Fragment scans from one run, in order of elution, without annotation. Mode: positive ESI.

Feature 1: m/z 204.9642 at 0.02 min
strong (>30%): 190.9957
medium (5-30%): 84.9593 98.9869 144.9924 145.9674 158.9971 163.0024 163.9789 164.0399 172.9435 172.9853 175.0007 176.9801 177.0096 177.9577 186.9313 186.9645 186.9987 190.9562 191.9730 192.9642
weak (<5%): 102.9705

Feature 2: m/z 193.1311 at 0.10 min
strong (>30%): 84.9597 100.9908 116.9741 132.9729 135.0447 146.9677 146.9964 147.9657 160.9634 164.9811 165.0081 178.9521 183.0175
medium (5-30%): 56.9649 72.9372 84.9295 90.9473 105.9584 118.9427 119.0019 125.9611 128.9569 128.9854 136.9527 145.9626 148.9916 149.0613 150.9780 165.9766 174.9903 179.9541

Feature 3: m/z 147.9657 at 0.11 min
strong (>30%): 84.9596
medium (5-30%): 102.9698 111.0233 121.0269 125.0029
weak (<5%): 97.0070 106.9917 120.9804

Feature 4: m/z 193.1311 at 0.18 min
strong (>30%): 84.9594 100.9913 116.9750 132.9724 135.0438 146.9679 146.9971 164.9813 165.0077 174.9907 178.9593 193.1273
medium (5-30%): 56.9653 58.0657 72.9374 90.9482 118.9434 119.0020 121.9501 125.9597 128.9860 136.9530 147.1171 147.9657 148.9642 150.9784 160.9646 161.9445 165.9781 179.9565 183.0184

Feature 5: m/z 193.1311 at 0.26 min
strong (>30%): 84.9594 100.9908 132.9726 135.0444 146.9680 146.9967 164.9804 165.0084 174.9911 178.9530 179.9565 183.0185 193.1283
medium (5-30%): 56.9650 72.9373 90.9476 92.0603 109.1010 116.9756 118.9421 119.0014 120.9506 128.9579 128.9857 136.9532 147.9660 148.9641 150.9772 160.9639 161.9446 165.9777 174.9561

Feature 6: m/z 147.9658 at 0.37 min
strong (>30%): 84.9596
medium (5-30%): 102.9702 111.0229 121.0283 125.0026
weak (<5%): 97.0078 106.9918 120.9809

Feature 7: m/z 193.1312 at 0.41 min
strong (>30%): 84.9597 100.9906 116.9741 132.9719 135.0439 146.9673 146.9957 164.9802 165.0094 174.9908 178.9528 179.9550
medium (5-30%): 56.9650 72.9369 90.9477 109.1010 118.9423 128.9860 136.9524 144.9805 147.9654 148.9637 148.9885 150.9787 160.9655 165.9762 174.9575 175.1470 183.0175

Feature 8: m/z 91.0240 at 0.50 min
strong (>30%): 72.9371
medium (5-30%): 58.9978 77.0082
weak (<5%): 59.9407

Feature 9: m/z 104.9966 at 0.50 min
strong (>30%): 68.9822 86.9926
medium (5-30%): 69.9829 87.9932

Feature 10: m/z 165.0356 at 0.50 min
strong (>30%): 68.9821 86.9925 101.0085 114.9875 119.0181 132.9980 147.0263 151.0085
medium (5-30%): 74.9526 84.9596 88.9682 90.9475 101.0203 104.9633 105.0032 118.9426 120.0192 129.0161 133.9993 136.9533 137.0284 165.0347
weak (<5%): 72.9369 132.9598 148.0277

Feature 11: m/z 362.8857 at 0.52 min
strong (>30%): 90.9766 158.9640
medium (5-30%): 226.9512

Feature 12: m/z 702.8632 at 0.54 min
strong (>30%): 90.9766 158.9639 226.9511
medium (5-30%): 294.9383 362.9256 430.9131

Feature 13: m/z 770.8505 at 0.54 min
strong (>30%): 90.9765 158.9639 226.9511
medium (5-30%): 294.9385 362.9257 430.9133

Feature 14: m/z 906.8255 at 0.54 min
strong (>30%): 90.9766 158.9639 226.9511 430.9130
medium (5-30%): 294.9389 362.9259 498.9008

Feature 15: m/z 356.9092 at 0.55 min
strong (>30%): 90.9766 220.9343 288.9208

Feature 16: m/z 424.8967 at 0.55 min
strong (>30%): 90.9767 220.9343 288.9218

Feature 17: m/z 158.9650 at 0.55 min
strong (>30%): 90.9765 91.9799
medium (5-30%): 92.9807

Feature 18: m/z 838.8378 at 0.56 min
strong (>30%): 90.9766 158.9640 226.9513 362.9260 430.9134
medium (5-30%): 294.9384 498.9014

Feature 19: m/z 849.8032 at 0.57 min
strong (>30%): 90.9766 106.9503 158.9640 216.9225 226.9511 232.8971 242.9250
medium (5-30%): 80.9477 82.9450 96.9216 98.9192 112.8954 122.9245 174.9379 218.9187 248.8729 258.8971 283.0694 300.8920 352.8954 362.9292 368.8746 378.9008 384.8493 420.8874 430.9149 436.8569 442.8090 446.8872 452.8363 504.8496
weak (<5%): 114.8937 234.8953 299.0411 322.8879 412.8491

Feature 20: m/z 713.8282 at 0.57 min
strong (>30%): 80.9478 90.9766 96.9219 112.8957 158.9640 216.9224 218.9197 226.9512 232.8965 242.9254 283.0697
medium (5-30%): 82.9449 98.9189 106.9504 114.8930 120.0033 122.9247 169.9848 174.9375 180.8958 206.8938 208.8910 246.8686 248.8722 254.8991 255.9793 299.0441 305.9624 312.8576 314.8593 316.8667 328.8372 352.8951 368.8717 374.8211 442.8054

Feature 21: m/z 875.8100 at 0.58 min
strong (>30%): 283.0694
medium (5-30%): 261.0872 284.0727 285.0679 299.0431
weak (<5%): 169.9858 277.0600

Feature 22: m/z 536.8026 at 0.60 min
strong (>30%): 283.0699 299.0428 407.0273
medium (5-30%): 60.0554 165.8228 261.0864 277.0551 295.0622 298.1534

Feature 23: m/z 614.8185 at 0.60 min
strong (>30%): 283.0688
medium (5-30%): 55.9688 146.9829 164.9279 184.0717 206.0547 261.0875 284.0732 299.0422 415.5013 537.1584 543.1544

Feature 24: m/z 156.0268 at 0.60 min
strong (>30%): 58.0653 156.0250
medium (5-30%): 110.0708

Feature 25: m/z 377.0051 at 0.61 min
strong (>30%): 261.0873 283.0695
medium (5-30%): 80.9478 164.9308 196.8651 280.0911 341.0255
weak (<5%): 284.0737

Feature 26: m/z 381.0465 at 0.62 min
strong (>30%): 164.9299 261.0876 283.0694
weak (<5%): 284.0739

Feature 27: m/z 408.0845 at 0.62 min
strong (>30%): 261.0875 283.0692
medium (5-30%): 164.9289 169.9859 227.9439
weak (<5%): 282.9973

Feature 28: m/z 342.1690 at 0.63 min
strong (>30%): 239.1054
medium (5-30%): 104.0704 164.9290 240.1084 283.0692 284.0723 306.8674
weak (<5%): 87.0442 131.1177

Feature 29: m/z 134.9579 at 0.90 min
strong (>30%): 84.9595
medium (5-30%): 96.8198 102.9697
weak (<5%): 83.3661

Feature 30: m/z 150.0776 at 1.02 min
strong (>30%): 90.9477 104.9633 122.9739
medium (5-30%): 56.9425 72.9371 74.9527 86.9529 88.9320 88.9684 102.9476 105.9347 106.9429 108.9583 118.9426 123.9454 132.9579 136.9531 150.0775

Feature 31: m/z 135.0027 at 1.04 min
strong (>30%): 84.9597
medium (5-30%): 87.0996 107.8962

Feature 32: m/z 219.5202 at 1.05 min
strong (>30%): 97.0283 136.9311 152.0565 154.9417 172.9518 190.9619
medium (5-30%): 84.9602 132.9784 136.0606 146.9948 156.0020 158.9942 165.0072 173.0113 200.9464 203.1435 205.0103 210.9675
weak (<5%): 152.0284 153.0605 159.9667

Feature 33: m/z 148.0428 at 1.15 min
strong (>30%): 84.9596 148.0390
medium (5-30%): 97.0070 102.9698 106.9917 111.0231 121.0266 125.0029 139.0187
weak (<5%): 120.9802

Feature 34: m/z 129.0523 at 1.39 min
strong (>30%): 84.0443
medium (5-30%): 129.0516
weak (<5%): 56.3001

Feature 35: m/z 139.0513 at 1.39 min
strong (>30%): 74.0964 122.0429
medium (5-30%): 90.9028 93.9360 96.0787 99.0033 113.0193 114.0888 116.9660 130.9814
weak (<5%): 94.9430 112.9652

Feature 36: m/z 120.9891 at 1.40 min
strong (>30%): 84.9596
medium (5-30%): 93.0447
weak (<5%): 102.9702

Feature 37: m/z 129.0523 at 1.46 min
strong (>30%): 84.0444
medium (5-30%): 84.0799 92.9493 115.0138 129.0500
weak (<5%): 84.9591 111.0434 127.0326

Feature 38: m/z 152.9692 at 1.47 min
strong (>30%): 84.9597
medium (5-30%): 102.9702
weak (<5%): 120.9809

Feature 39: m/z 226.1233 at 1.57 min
strong (>30%): 162.0834 179.1115 180.1177 226.1228
medium (5-30%): 90.9767 134.0898 135.0976 136.0695 144.9983 161.1017 162.1083 163.0906 199.0100 208.9603
weak (<5%): 181.9184 212.9658

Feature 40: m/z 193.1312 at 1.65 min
strong (>30%): 84.9596 132.9684 135.0435 146.9675 146.9963 164.9792 165.0096 174.9903 178.9585 193.1273
medium (5-30%): 56.9650 58.0653 72.9365 90.9476 100.9906 105.9574 116.9737 118.9430 128.9557 128.9854 136.9530 147.9669 148.9636 148.9883 150.9771 160.9636 165.9763 174.9414 175.0237 177.9539 179.9541 183.0175

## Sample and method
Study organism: Mus musculus
Mass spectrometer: Q Exactive HF
Dataset: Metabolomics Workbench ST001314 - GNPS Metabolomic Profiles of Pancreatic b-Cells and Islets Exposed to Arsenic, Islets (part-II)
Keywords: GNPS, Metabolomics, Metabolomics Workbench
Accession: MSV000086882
